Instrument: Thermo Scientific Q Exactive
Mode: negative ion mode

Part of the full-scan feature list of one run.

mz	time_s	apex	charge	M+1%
116.031	618	5.8e5	-	-
117.010	618	3.8e5	-	-
179.991	618	3.1e5	-	-
265.044	619	2.4e5	1	18
238.025	619	2.0e5	-	-
179.038	619	7.1e5	-	-
235.954	619	2.2e5	-	-
118.014	620	8.6e5	-	-
180.145	621	3.7e5	-	-
71.014	621	3.8e5	1	11
125.900	621	2.9e5	-	-
119.017	624	1.1e6	-	-
116.112	624	9.9e5	-	-
179.038	624	8.0e5	-	-
106.041	625	3.7e5	-	-
98.967	625	3.0e5	-	-
147.021	625	3.2e5	-	-
114.936	625	2.6e5	-	-
357.110	626	6.5e5	-	-
259.130	626	4.1e5	1	15
130.136	626	2.2e5	-	-
130.041	626	2.0e5	-	-
116.112	626	9.9e5	-	-
85.029	626	3.7e5	-	-
201.077	626	3.1e5	-	-
116.023	628	4.7e5	-	-
106.041	628	6.9e5	-	-
116.031	629	1.2e6	-	-
119.017	629	1.0e6	-	-
179.038	630	8.3e5	1	7
114.937	630	2.5e5	-	-
176.984	630	1.9e5	-	-
125.900	630	3.4e5	-	-
162.049	631	1.3e6	1	15
99.045	631	1.1e6	1	5
161.110	631	2.2e5	-	-
101.061	632	8.1e5	1	6
115.077	632	6.4e5	-	-
290.088	632	1.9e5	-	-
85.029	633	3.3e5	-	-
111.009	634	4.6e5	-	-
189.041	634	5.4e5	1	8
156.064	635	5.1e5	-	-
198.075	636	1.7e6	1	8
200.054	636	2.4e5	-	-
130.134	636	2.0e5	-	-
118.076	636	5.8e5	-	-
172.958	636	2.8e5	-	-
123.902	636	9.7e5	-	-
87.009	636	4.3e5	-	-
119.017	637	1.1e6	-	-
212.060	637	3.6e5	-	-
129.056	637	5.8e5	1	7
106.041	638	4.9e5	-	-
126.905	639	6.0e5	-	-
117.069	639	5.3e5	-	-
95.980	639	2.4e5	-	-
119.947	639	2.1e5	-	-
231.087	639	3.9e5	-	-
181.010	640	4.9e5	-	-
114.937	640	2.8e5	-	-
125.900	641	3.3e5	-	-
106.041	641	7.0e5	-	-
179.038	641	7.9e5	-	-
119.017	642	1.1e6	-	-
116.032	642	1.6e6	-	-
116.025	643	5.2e5	-	-
100.986	643	3.0e5	-	-
87.009	643	4.5e5	-	-
114.936	643	2.4e5	-	-
119.017	644	1.1e6	-	-
87.009	645	4.3e5	-	-
119.017	645	1.0e6	-	-
116.120	646	4.7e5	-	-
123.048	646	2.0e5	-	-
116.031	647	1.2e6	-	-
87.045	648	1.2e6	1	5
179.038	648	8.0e5	-	-
113.025	648	3.0e5	-	-
141.071	648	1.9e5	-	-
76.970	648	2.7e5	-	-
134.895	649	5.2e5	-	-
86.000	649	1.1e6	-	-
116.030	649	2.5e5	-	-
173.009	649	8.9e5	1	7
116.112	650	9.6e5	-	-
179.038	650	7.6e5	-	-
273.053	652	2.9e5	-	-
116.119	652	2.8e5	-	-
103.004	653	1.4e6	1	5
115.040	653	9.9e5	-	-
202.072	653	2.6e5	-	-
125.900	653	3.4e5	-	-
145.014	656	5.9e5	-	-
119.026	656	3.0e5	-	-
253.087	656	2.0e5	-	-
184.995	656	2.8e5	-	-
117.038	656	2.0e5	-	-
189.077	656	2.5e5	-	-
91.031	656	2.3e5	-	-
